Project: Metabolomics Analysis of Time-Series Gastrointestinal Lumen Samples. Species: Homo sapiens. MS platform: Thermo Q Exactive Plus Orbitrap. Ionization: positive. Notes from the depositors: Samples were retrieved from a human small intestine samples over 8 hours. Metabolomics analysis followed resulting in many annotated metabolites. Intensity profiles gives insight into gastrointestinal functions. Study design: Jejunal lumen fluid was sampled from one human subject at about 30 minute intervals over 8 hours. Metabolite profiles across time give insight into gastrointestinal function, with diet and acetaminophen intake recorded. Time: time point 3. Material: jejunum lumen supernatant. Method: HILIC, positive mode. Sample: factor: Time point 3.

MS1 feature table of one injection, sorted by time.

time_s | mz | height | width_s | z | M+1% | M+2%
508 | 273.1089 | 1.4e6 | 3 | 1 | 16 | -
508 | 296.1249 | 6.5e5 | 3 | 1 | 16 | -
508 | 318.1069 | 5.3e5 | 3 | - | - | -
508 | 232.1298 | 4.8e5 | 3 | 1 | 8 | -
508 | 297.1091 | 3.1e5 | 2 | - | - | -
508 | 528.2078 | 2.9e5 | 3 | - | - | -
508 | 475.2653 | 2.5e5 | 3 | 1 | 31 | -
509 | 205.1189 | 2.6e6 | 3 | 1 | 8 | -
509 | 453.2832 | 1.1e6 | 4 | 1 | 25 | -
509 | 412.1813 | 1.1e6 | 3 | 1 | 15 | -
509 | 114.0916 | 8.6e5 | 2 | - | - | -
509 | 390.1994 | 5.7e5 | 2 | - | - | -
509 | 227.1010 | 4.0e5 | 3 | 1 | 10 | -
509 | 254.1119 | 2.9e5 | 3 | - | - | -
509 | 361.2090 | 2.4e5 | 3 | - | - | -
509 | 122.0967 | 7.8e5 | 4 | - | - | -
509 | 306.1668 | 5.7e5 | 3 | - | - | -
509 | 401.2881 | 5.6e5 | 4 | 1 | 23 | -
509 | 265.1224 | 4.5e5 | 3 | - | - | -
509 | 304.1512 | 3.9e5 | 6 | 1 | 10 | -
509 | 300.1085 | 3.9e5 | 3 | - | - | -
510 | 118.0654 | 2.5e6 | 6 | - | - | -
510 | 357.1213 | 6.5e5 | 2 | 1 | 14 | -
510 | 381.1754 | 3.6e5 | 3 | - | - | -
510 | 328.1488 | 3.0e5 | 3 | - | - | -
510 | 204.0442 | 2.4e5 | 4 | - | - | -
510 | 325.1491 | 1.5e6 | 4 | 1 | 13 | -
510 | 75.1000 | 1.4e6 | 5 | - | - | -
510 | 76.0395 | 1.4e6 | 2 | - | - | -
510 | 401.2042 | 1.1e6 | 3 | 1 | 18 | -
510 | 303.1672 | 1.0e6 | 4 | 1 | 14 | -
510 | 114.0917 | 8.4e5 | 23 | - | - | -
510 | 335.1392 | 3.2e5 | 3 | - | - | -
510 | 320.1826 | 2.5e5 | 3 | - | - | -
511 | 415.1632 | 1.5e6 | 3 | 1 | 19 | -
511 | 120.0035 | 5.0e5 | 3 | - | - | -
511 | 393.1813 | 4.7e5 | 3 | 1 | 20 | -
511 | 466.1943 | 4.3e5 | 2 | 1 | 26 | -
511 | 214.1505 | 4.0e5 | 4 | - | - | -
511 | 416.1937 | 4.0e5 | 9 | 1 | 23 | -
511 | 318.1669 | 2.8e5 | 4 | - | - | -
511 | 488.1762 | 2.6e5 | 2 | - | - | -
511 | 389.2405 | 2.4e5 | 2 | - | - | -
511 | 809.3826 | 6.1e5 | 4 | 1 | 38 | -
511 | 117.1389 | 5.1e5 | 7 | - | - | -
511 | 452.2128 | 2.7e5 | 5 | - | - | -
511 | 578.2471 | 2.5e5 | 2 | 1 | 37 | -
512 | 175.1082 | 2.7e5 | 3 | - | - | -
512 | 787.3999 | 2.5e5 | 6 | 1 | 42 | -
512 | 374.2044 | 4.0e5 | 6 | 1 | 20 | -
512 | 352.1988 | 3.0e5 | 7 | 1 | 24 | -
512 | 479.2238 | 2.7e5 | 3 | - | - | -
512 | 327.1075 | 2.6e5 | 2 | - | - | -
513 | 83.0606 | 7.4e5 | 11 | - | - | -
513 | 269.1140 | 2.5e5 | 3 | - | - | -
513 | 118.0656 | 2.4e6 | 4 | - | - | -
513 | 246.1456 | 2.1e6 | 3 | 1 | 12 | -
513 | 116.1073 | 1.3e6 | 5 | - | - | -
513 | 268.1275 | 7.2e5 | 3 | - | - | -
513 | 391.2352 | 5.0e5 | 10 | - | - | -
513 | 619.3050 | 5.0e5 | 3 | 2 | 63 | -
513 | 325.1138 | 3.5e5 | 3 | - | - | -
513 | 381.0805 | 3.1e5 | 3 | - | - | -
513 | 127.0393 | 3.1e5 | 3 | - | - | -
513 | 274.1404 | 3.0e5 | 4 | - | - | -
513 | 85.0286 | 2.8e5 | 3 | - | - | -
514 | 388.1824 | 1.5e6 | 3 | 1 | 16 | 25
514 | 854.4157 | 6.8e5 | 4 | 1 | 46 | 14
514 | 832.4334 | 4.5e5 | 3 | 1 | 55 | -
514 | 145.0500 | 3.1e5 | 3 | - | - | -
514 | 498.2571 | 2.8e5 | 6 | 1 | 18 | -
514 | 462.2571 | 2.7e5 | 3 | - | - | -
514 | 511.2496 | 2.6e5 | 3 | 1 | 35 | -
514 | 707.2233 | 2.6e5 | 2 | - | - | -
514 | 489.2660 | 2.6e5 | 2 | - | - | -
514 | 300.1564 | 2.3e5 | 7 | - | - | -
514 | 593.2946 | 4.3e5 | 4 | 1 | 31 | -
515 | 102.1280 | 1.4e6 | 25 | 1 | 8 | -
515 | 458.2522 | 1.5e6 | 8 | - | - | -
515 | 75.1000 | 1.4e6 | 5 | - | - | -
515 | 734.3923 | 1.1e6 | 4 | 1 | 50 | 14
515 | 396.1865 | 7.0e5 | 3 | 1 | 19 | -
515 | 255.0958 | 5.8e5 | 3 | - | - | -
515 | 341.1830 | 3.3e5 | 10 | - | - | -
515 | 349.1551 | 2.6e5 | 3 | - | - | -
515 | 367.6998 | 8.5e5 | 4 | 2 | 40 | -
515 | 367.1598 | 7.8e5 | 5 | 1 | 15 | -
515 | 345.1778 | 5.2e5 | 5 | 1 | 16 | -
515 | 245.1139 | 4.9e5 | 2 | - | - | -
515 | 617.8105 | 3.0e5 | 3 | 2 | 57 | -
515 | 385.1704 | 2.6e5 | 3 | - | - | -
515 | 363.1881 | 2.4e5 | 3 | - | - | -
515 | 322.6928 | 2.3e5 | 4 | - | - | -
516 | 374.1828 | 2.4e5 | 3 | - | - | -
516 | 88.0759 | 2.6e6 | 8 | - | - | -
516 | 191.1031 | 1.4e6 | 3 | 1 | 7 | -
516 | 404.2149 | 7.3e5 | 4 | 1 | 20 | -
516 | 213.0853 | 6.0e5 | 3 | - | - | -
516 | 426.1969 | 5.8e5 | 4 | 1 | 24 | -
516 | 214.0299 | 4.4e5 | 6 | - | - | -
